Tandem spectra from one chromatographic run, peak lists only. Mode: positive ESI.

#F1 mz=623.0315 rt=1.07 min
    '159.0735': 28
    '229.9908': 27
    '327.9111': 30
    '351.1090': 37
    '388.6571': 27
    '393.9728': 56
    '397.1805': 27
    '400.9452': 26
    '408.8334': 27
    '463.2197': 29
    '491.0206': 27
    '523.2223': 26
    '540.0050': 45
    '623.0309': 100

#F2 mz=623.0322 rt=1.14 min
    '146.0530': 18
    '171.1383': 25
    '227.0696': 20
    '228.9037': 18
    '297.3401': 19
    '340.9986': 22
    '352.9403': 22
    '381.1610': 19
    '411.8737': 19
    '414.7756': 19
    '470.8797': 23
    '540.0072': 61
    '558.0158': 21
    '623.0248': 100

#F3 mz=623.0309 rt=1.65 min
    '137.1270': 40
    '249.0606': 37
    '263.9325': 39
    '289.1600': 30
    '333.1518': 45
    '406.0928': 42
    '418.0659': 52
    '435.0258': 36
    '449.0059': 37
    '477.9914': 46
    '494.0076': 32
    '498.9021': 30
    '540.9961': 32
    '623.0347': 100

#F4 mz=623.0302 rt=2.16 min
    '177.0476': 57
    '318.9483': 61
    '362.1422': 74
    '392.8304': 54
    '410.8577': 59
    '415.9871': 54
    '509.7456': 65
    '515.3895': 73
    '540.0082': 93
    '541.0014': 56
    '541.0421': 92
    '557.9247': 59
    '558.0421': 56
    '623.0385': 100

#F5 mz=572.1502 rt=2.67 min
    '97.1332': 14
    '126.0534': 12
    '127.0867': 11
    '135.0258': 11
    '152.0552': 100
    '155.0821': 12
    '187.1056': 12
    '216.0830': 12
    '225.0758': 12
    '234.1424': 17
    '262.9448': 11
    '262.9771': 12
    '402.8937': 11
    '531.1731': 15

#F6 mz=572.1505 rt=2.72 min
    '112.0499': 25
    '127.0352': 13
    '152.0564': 100
    '153.0587': 12
    '192.0791': 15
    '207.0986': 13
    '312.1539': 13
    '328.1485': 13
    '329.4029': 13
    '345.9981': 13
    '380.2143': 15
    '410.8413': 14
    '525.5937': 16
    '552.0189': 15

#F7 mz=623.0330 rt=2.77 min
    '110.0369': 34
    '150.0755': 64
    '216.0919': 32
    '281.0235': 31
    '320.0818': 33
    '341.1894': 45
    '345.2369': 37
    '370.9873': 49
    '383.9838': 40
    '471.0090': 36
    '503.9274': 32
    '540.0087': 52
    '541.0114': 47
    '623.0325': 100

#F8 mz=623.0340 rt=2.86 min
    '112.0500': 39
    '136.0596': 74
    '178.0091': 46
    '205.0815': 46
    '216.0948': 41
    '333.9431': 39
    '340.1181': 43
    '382.7850': 55
    '477.9828': 53
    '481.1633': 35
    '493.7112': 45
    '540.0020': 74
    '558.0514': 37
    '623.0325': 100

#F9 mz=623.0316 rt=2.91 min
    '136.0652': 63
    '137.0640': 60
    '150.0780': 55
    '235.0956': 53
    '370.0613': 55
    '405.7360': 41
    '415.9667': 48
    '466.8892': 45
    '479.0594': 50
    '505.8481': 46
    '524.2002': 45
    '540.0059': 100
    '542.0643': 45
    '623.0308': 68

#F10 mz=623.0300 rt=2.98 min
    '122.0526': 28
    '242.9261': 29
    '244.8913': 22
    '290.0458': 23
    '302.0511': 24
    '335.8927': 22
    '421.9845': 22
    '469.0174': 21
    '470.2108': 23
    '486.9799': 32
    '521.2000': 23
    '540.0021': 64
    '546.2327': 24
    '623.0283': 100

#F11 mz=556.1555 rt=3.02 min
    '98.9875': 9
    '136.0618': 100
    '137.0655': 9
    '225.0912': 11
    '307.1794': 9
    '315.8951': 9
    '318.8452': 9
    '322.8333': 9
    '374.2375': 9
    '381.1802': 9
    '383.0222': 10
    '405.0315': 9
    '456.8450': 8
    '541.4349': 9

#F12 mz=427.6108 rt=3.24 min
    '52.0266': 8
    '112.0517': 31
    '119.0329': 8
    '136.0611': 100
    '137.0615': 9
    '143.1152': 6
    '152.0559': 14
    '167.1155': 7
    '192.0762': 6
    '216.0850': 21
    '332.0711': 9
    '359.2648': 7
    '369.9922': 6
    '413.0442': 7

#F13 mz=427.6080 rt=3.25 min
    '99.0467': 13
    '112.0509': 77
    '126.0645': 18
    '135.0285': 16
    '136.0614': 100
    '137.0665': 22
    '152.0551': 25
    '163.1127': 14
    '171.0756': 15
    '192.0792': 18
    '216.0881': 19
    '332.0754': 14
    '332.1251': 15
    '408.2823': 17

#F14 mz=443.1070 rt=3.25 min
    '112.0508': 6
    '135.9606': 7
    '136.0609': 100
    '137.0622': 11
    '152.0563': 84
    '159.0733': 11
    '183.1141': 6
    '187.1055': 6
    '200.9881': 6
    '206.0918': 6
    '216.0875': 22
    '313.1062': 7
    '332.0696': 18
    '440.1966': 6

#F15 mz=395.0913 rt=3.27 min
    '65.9158': 8
    '112.0494': 46
    '122.0307': 8
    '136.0619': 100
    '137.0629': 11
    '152.0549': 40
    '161.0551': 20
    '187.0783': 15
    '216.0851': 39
    '232.0844': 9
    '316.1493': 8
    '332.0608': 8
    '351.1606': 8
    '388.2138': 8

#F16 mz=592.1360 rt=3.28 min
    '112.0504': 54
    '126.0651': 9
    '136.0603': 100
    '137.0649': 11
    '138.0539': 13
    '152.0574': 29
    '168.0634': 8
    '192.0797': 13
    '216.0869': 20
    '232.0755': 8
    '402.2077': 9
    '415.2179': 8
    '492.0674': 13
    '589.3024': 8

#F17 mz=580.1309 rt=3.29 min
    '112.0515': 91
    '126.0715': 13
    '136.0621': 100
    '145.0695': 13
    '152.0546': 31
    '192.0755': 38
    '216.0865': 38
    '232.0803': 13
    '267.1067': 12
    '332.0706': 30
    '412.1005': 16
    '483.0530': 13
    '492.0680': 16
    '510.0717': 12

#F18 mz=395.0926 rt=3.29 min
    '110.0239': 11
    '112.0502': 53
    '127.0526': 12
    '129.1019': 15
    '136.0621': 100
    '137.0656': 24
    '145.0607': 12
    '152.0554': 41
    '197.1330': 10
    '216.0874': 35
    '328.0033': 11
    '332.1108': 12
    '350.1743': 18
    '366.1744': 11

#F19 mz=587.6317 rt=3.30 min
    '112.0507': 85
    '113.0530': 13
    '136.0611': 100
    '138.0572': 14
    '152.0559': 23
    '161.0581': 13
    '189.0835': 14
    '216.0865': 28
    '217.0923': 10
    '323.0640': 10
    '332.0750': 25
    '385.0831': 10
    '412.0406': 10
    '584.2512': 12

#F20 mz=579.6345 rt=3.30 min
    '112.0507': 100
    '129.1018': 13
    '136.0621': 65
    '152.0569': 23
    '161.0606': 22
    '192.0765': 15
    '193.0797': 12
    '216.0857': 30
    '217.0866': 11
    '305.0533': 19
    '332.0721': 40
    '333.0753': 16
    '412.0875': 13
    '492.0603': 13

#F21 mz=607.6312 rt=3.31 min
    '112.0503': 56
    '112.0712': 12
    '136.0608': 65
    '152.0545': 100
    '161.0582': 12
    '163.0900': 13
    '216.0854': 35
    '217.0851': 13
    '232.0836': 27
    '305.0527': 13
    '332.0734': 23
    '483.0663': 15
    '492.0746': 30
    '493.0664': 15

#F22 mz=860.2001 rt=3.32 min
    '112.0518': 34
    '136.0373': 23
    '136.0620': 100
    '137.0673': 15
    '191.1271': 20
    '192.0737': 29
    '204.0842': 16
    '303.1476': 15
    '305.0518': 56
    '323.0653': 17
    '403.0277': 25
    '425.0717': 17
    '625.3414': 15
    '848.4253': 16

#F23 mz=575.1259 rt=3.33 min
    '112.0512': 100
    '113.0533': 15
    '136.0623': 40
    '152.0556': 17
    '216.0842': 22
    '225.0954': 12
    '229.1533': 13
    '262.0818': 11
    '272.1141': 9
    '305.0526': 20
    '328.7431': 9
    '385.0740': 14
    '389.2020': 9
    '490.6592': 9

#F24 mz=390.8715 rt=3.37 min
    '127.0847': 83
    '136.0600': 82
    '150.0639': 48
    '152.0605': 49
    '178.0641': 58
    '206.0904': 44
    '227.1174': 50
    '251.1106': 67
    '255.1467': 49
    '268.1235': 50
    '290.1216': 55
    '308.1339': 100
    '353.2224': 51
    '382.2054': 48

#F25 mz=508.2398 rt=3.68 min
    '120.0805': 100
    '183.1200': 15
    '188.1431': 16
    '212.0899': 13
    '229.1213': 23
    '230.0722': 27
    '263.0992': 40
    '298.1329': 18
    '343.0976': 13
    '343.1626': 19
    '360.1307': 14
    '378.1224': 38
    '397.1879': 14
    '463.2234': 20

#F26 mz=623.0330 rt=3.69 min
    '120.0819': 30
    '152.0619': 28
    '205.0870': 27
    '211.1379': 26
    '311.2833': 33
    '331.1731': 42
    '342.1519': 28
    '401.0084': 34
    '512.1537': 33
    '546.1863': 27
    '559.1456': 34
    '567.1087': 26
    '620.3845': 28
    '623.0342': 100

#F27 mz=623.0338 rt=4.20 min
    '112.0435': 51
    '129.1035': 51
    '167.0898': 47
    '171.1095': 56
    '171.1537': 60
    '175.1191': 51
    '194.1260': 55
    '244.0862': 47
    '341.1817': 47
    '364.2102': 54
    '456.7044': 50
    '484.2463': 56
    '540.0069': 48
    '623.0289': 100

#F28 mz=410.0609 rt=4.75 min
    '109.1108': 21
    '133.0556': 19
    '151.1439': 19
    '177.1611': 18
    '239.0929': 18
    '254.0626': 22
    '259.1097': 19
    '321.2169': 28
    '341.2342': 24
    '364.0608': 44
    '365.0532': 100
    '366.0480': 21
    '375.1798': 18
    '388.0607': 19

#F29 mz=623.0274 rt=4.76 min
    '122.0592': 51
    '124.0814': 61
    '129.1070': 62
    '165.0071': 54
    '261.1618': 57
    '273.1312': 57
    '300.1606': 65
    '427.9388': 51
    '488.8503': 54
    '505.9905': 52
    '507.0956': 57
    '521.7536': 59
    '540.0128': 100
    '552.6256': 57

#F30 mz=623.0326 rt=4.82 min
    '148.0657': 39
    '149.0275': 29
    '229.1530': 30
    '234.0479': 36
    '296.8633': 32
    '302.9292': 40
    '393.9850': 28
    '400.9644': 28
    '418.8904': 32
    '453.2864': 30
    '483.7563': 30
    '494.2318': 28
    '533.0574': 38
    '623.0294': 100

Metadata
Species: Homo sapiens
Instrument: maXis
Run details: clinical group: cystic fibrosis; material: cystic fibrosis sputum; dose: pH 7.5; treatment: culture in medium at set pH
Project: WinCF pH Experiment Dec 2015
MassIVE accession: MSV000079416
